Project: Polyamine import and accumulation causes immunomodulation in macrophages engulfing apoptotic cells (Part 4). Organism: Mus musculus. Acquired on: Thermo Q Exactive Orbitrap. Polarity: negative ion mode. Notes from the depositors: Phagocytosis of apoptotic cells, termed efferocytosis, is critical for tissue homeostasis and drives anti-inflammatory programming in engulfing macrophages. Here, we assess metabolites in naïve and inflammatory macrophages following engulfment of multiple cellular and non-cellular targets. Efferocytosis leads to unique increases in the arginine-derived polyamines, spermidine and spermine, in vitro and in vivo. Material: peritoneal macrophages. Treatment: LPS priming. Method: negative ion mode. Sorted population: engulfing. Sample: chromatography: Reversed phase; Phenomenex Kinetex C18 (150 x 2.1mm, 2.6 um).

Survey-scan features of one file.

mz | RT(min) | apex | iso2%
799.975 | 0.76 | 2.0e4 | -
761.513 | 0.76 | 1.8e4 | -
970.992 | 0.77 | 5.2e4 | -
664.984 | 0.77 | 5.0e4 | -
754.971 | 0.77 | 4.8e4 | -
731.990 | 0.77 | 4.4e4 | -
635.038 | 0.77 | 4.4e4 | -
761.012 | 0.77 | 4.3e4 | -
918.981 | 0.77 | 3.8e4 | -
657.975 | 0.77 | 3.6e4 | -
840.977 | 0.77 | 3.6e4 | -
387.000 | 0.77 | 3.3e4 | -
813.993 | 0.77 | 3.1e4 | -
638.008 | 0.77 | 3.0e4 | -
686.017 | 0.77 | 2.7e4 | -
99.007 | 0.77 | 2.7e4 | -
796.957 | 0.77 | 2.1e4 | -
76.256 | 0.77 | 1.7e4 | -
705.991 | 0.77 | 3.9e4 | -
193.008 | 0.77 | 2.1e4 | -
684.961 | 0.77 | 1.9e4 | -
266.963 | 0.78 | 1.5e4 | -
679.009 | 0.78 | 6.0e4 | -
802.013 | 0.78 | 4.3e4 | -
860.957 | 0.78 | 3.0e4 | -
696.951 | 0.78 | 2.8e4 | -
727.999 | 0.78 | 2.6e4 | -
770.012 | 0.78 | 2.5e4 | -
576.973 | 0.78 | 2.2e4 | -
675.022 | 0.78 | 2.1e4 | -
623.983 | 0.79 | 2.4e4 | -
802.993 | 0.79 | 2.6e4 | -
497.001 | 0.79 | 1.8e4 | -
97.025 | 0.79 | 1.7e4 | -
124.039 | 0.79 | 1.7e4 | -
904.963 | 0.80 | 3.7e4 | -
487.002 | 0.80 | 2.9e4 | -
790.033 | 0.80 | 2.6e4 | -
99.007 | 0.80 | 1.8e4 | -
293.011 | 0.81 | 5.2e4 | -
713.003 | 0.81 | 4.7e4 | -
754.004 | 0.81 | 4.3e4 | -
956.976 | 0.81 | 4.3e4 | -
877.009 | 0.81 | 3.6e4 | -
739.979 | 0.81 | 3.0e4 | -
195.996 | 0.81 | 3.0e4 | -
814.975 | 0.81 | 2.9e4 | -
749.031 | 0.81 | 2.8e4 | -
679.988 | 0.81 | 2.6e4 | -
99.976 | 0.81 | 1.9e4 | -
870.979 | 0.81 | 1.8e4 | -
925.999 | 0.81 | 1.7e4 | -
330.963 | 0.81 | 1.6e4 | -
769.009 | 0.81 | 9.6e4 | -
874.974 | 0.81 | 7.1e4 | -
813.015 | 0.81 | 5.6e4 | -
720.011 | 0.81 | 4.9e4 | -
568.009 | 0.81 | 4.7e4 | -
650.012 | 0.81 | 3.8e4 | -
784.030 | 0.81 | 3.5e4 | -
869.999 | 0.81 | 3.4e4 | -
223.030 | 0.81 | 3.4e4 | -
735.011 | 0.81 | 3.3e4 | -
903.999 | 0.81 | 3.2e4 | -
831.034 | 0.81 | 3.1e4 | -
843.996 | 0.81 | 2.9e4 | -
511.017 | 0.81 | 2.8e4 | -
910.999 | 0.81 | 2.7e4 | -
631.000 | 0.81 | 2.6e4 | -
132.922 | 0.81 | 2.2e4 | -
720.512 | 0.81 | 2.0e4 | -
126.996 | 0.82 | 8.9e4 | -
795.005 | 0.82 | 3.5e4 | -
896.978 | 0.82 | 2.8e4 | -
776.012 | 0.82 | 2.3e4 | -
742.024 | 0.82 | 2.3e4 | -
112.003 | 0.82 | 1.9e4 | -
114.979 | 0.82 | 1.8e4 | -
720.990 | 0.82 | 2.2e4 | -
122.023 | 0.82 | 2.2e4 | -
267.021 | 0.82 | 1.9e4 | -
390.982 | 0.82 | 1.5e4 | -
593.020 | 0.84 | 2.2e4 | -
810.004 | 0.84 | 3.2e4 | -
761.514 | 0.84 | 2.6e4 | -
809.021 | 0.84 | 1.9e4 | -
797.041 | 0.85 | 1.5e5 | -
672.994 | 0.85 | 5.6e4 | -
486.006 | 0.85 | 5.1e4 | -
858.017 | 0.85 | 3.3e4 | -
569.005 | 0.85 | 3.3e4 | -
817.016 | 0.85 | 3.1e4 | -
70.338 | 0.85 | 2.9e4 | -
76.002 | 0.85 | 2.8e4 | -
895.018 | 0.85 | 2.7e4 | -
799.977 | 0.85 | 2.4e4 | -
872.035 | 0.85 | 2.3e4 | -
832.013 | 0.85 | 2.2e4 | -
99.007 | 0.85 | 2.1e4 | -
778.991 | 0.85 | 1.7e4 | -
783.026 | 0.85 | 1.6e5 | -
130.086 | 0.85 | 1.4e5 | -
731.012 | 0.85 | 1.3e5 | -
702.026 | 0.85 | 8.3e4 | -
879.044 | 0.85 | 7.2e4 | -
799.000 | 0.85 | 5.9e4 | -
322.994 | 0.85 | 3.7e4 | -
223.031 | 0.85 | 3.4e4 | -
961.046 | 0.85 | 3.0e4 | -
892.006 | 0.85 | 2.9e4 | -
672.503 | 0.85 | 2.3e4 | -
889.991 | 0.85 | 2.3e4 | -
884.998 | 0.85 | 2.3e4 | -
913.036 | 0.85 | 2.3e4 | -
155.031 | 0.85 | 2.1e4 | -
291.024 | 0.85 | 2.1e4 | -
942.957 | 0.85 | 2.1e4 | -
802.515 | 0.85 | 2.1e4 | -
277.986 | 0.85 | 1.6e4 | -
538.020 | 0.86 | 1.5e5 | -
865.028 | 0.86 | 1.0e5 | -
471.033 | 0.86 | 8.0e4 | -
881.002 | 0.86 | 3.7e4 | -
145.097 | 0.86 | 3.6e4 | -
824.027 | 0.86 | 3.0e4 | -
429.014 | 0.86 | 2.7e4 | -
862.989 | 0.86 | 2.5e4 | -
718.000 | 0.86 | 2.4e4 | -
472.985 | 0.86 | 2.3e4 | -
528.966 | 0.86 | 2.1e4 | -
657.999 | 0.86 | 2.1e4 | -
305.046 | 0.86 | 1.9e4 | -
468.994 | 0.86 | 1.5e4 | -
851.011 | 0.87 | 6.9e4 | -
933.014 | 0.87 | 4.5e4 | -
651.010 | 0.87 | 2.2e4 | -
839.022 | 0.87 | 2.1e4 | -
212.090 | 0.87 | 1.9e4 | -
265.008 | 0.87 | 1.6e4 | -
590.988 | 0.87 | 7.3e4 | -
947.031 | 0.87 | 4.3e4 | -
798.045 | 0.87 | 3.6e4 | -
866.984 | 0.87 | 2.9e4 | -
68.781 | 0.87 | 2.6e4 | -
972.951 | 0.88 | 1.9e4 | -
766.967 | 0.88 | 1.8e4 | -
948.988 | 0.88 | 1.6e4 | -
716.996 | 0.88 | 1.2e5 | -
538.975 | 0.88 | 1.0e5 | -
238.993 | 0.88 | 9.7e4 | -
620.978 | 0.88 | 8.7e4 | -
702.980 | 0.88 | 6.1e4 | -
359.998 | 0.88 | 5.9e4 | -
442.002 | 0.88 | 4.8e4 | -
732.971 | 0.88 | 4.3e4 | -
100.998 | 0.88 | 3.5e4 | -
500.977 | 0.88 | 3.2e4 | -
761.991 | 0.88 | 2.9e4 | -
754.994 | 0.88 | 2.7e4 | -
404.958 | 0.88 | 1.8e4 | -
751.967 | 0.88 | 1.7e4 | -
508.984 | 0.89 | 1.1e5 | -
374.968 | 0.89 | 1.0e5 | -
456.972 | 0.89 | 9.2e4 | -
784.981 | 0.89 | 4.6e4 | -
658.953 | 0.89 | 4.6e4 | -
582.980 | 0.89 | 4.0e4 | -
822.960 | 0.89 | 3.9e4 | -
568.964 | 0.89 | 3.6e4 | -
418.974 | 0.89 | 3.1e4 | -
808.944 | 0.89 | 2.8e4 | -
890.948 | 0.89 | 2.6e4 | -
486.961 | 0.89 | 2.2e4 | -
99.007 | 0.89 | 2.2e4 | -
169.047 | 0.89 | 1.9e4 | -
198.975 | 0.89 | 1.7e4 | -
740.956 | 0.89 | 3.9e4 | -
224.978 | 0.89 | 3.3e4 | -
606.962 | 0.89 | 3.0e4 | -
636.951 | 0.89 | 2.5e4 | -
876.930 | 0.89 | 1.9e4 | -
169.011 | 0.89 | 1.9e4 | -
682.972 | 0.89 | 1.8e4 | -
112.987 | 0.89 | 1.4e4 | -
127.005 | 0.90 | 7.8e4 | -
688.965 | 0.90 | 2.9e4 | -
718.953 | 0.90 | 2.9e4 | -
512.970 | 0.90 | 2.4e4 | -
860.958 | 0.90 | 2.3e4 | -
127.007 | 0.90 | 1.8e4 | -
292.966 | 0.91 | 6.5e4 | -
428.976 | 0.91 | 4.4e4 | -
696.952 | 0.91 | 3.8e4 | -
726.941 | 0.91 | 3.2e4 | -
173.103 | 0.91 | 3.1e4 | -
778.954 | 0.91 | 2.7e4 | -
426.982 | 0.91 | 1.2e5 | -
546.962 | 0.91 | 8.2e4 | -
524.959 | 0.91 | 3.2e4 | -
350.945 | 0.91 | 3.1e4 | -
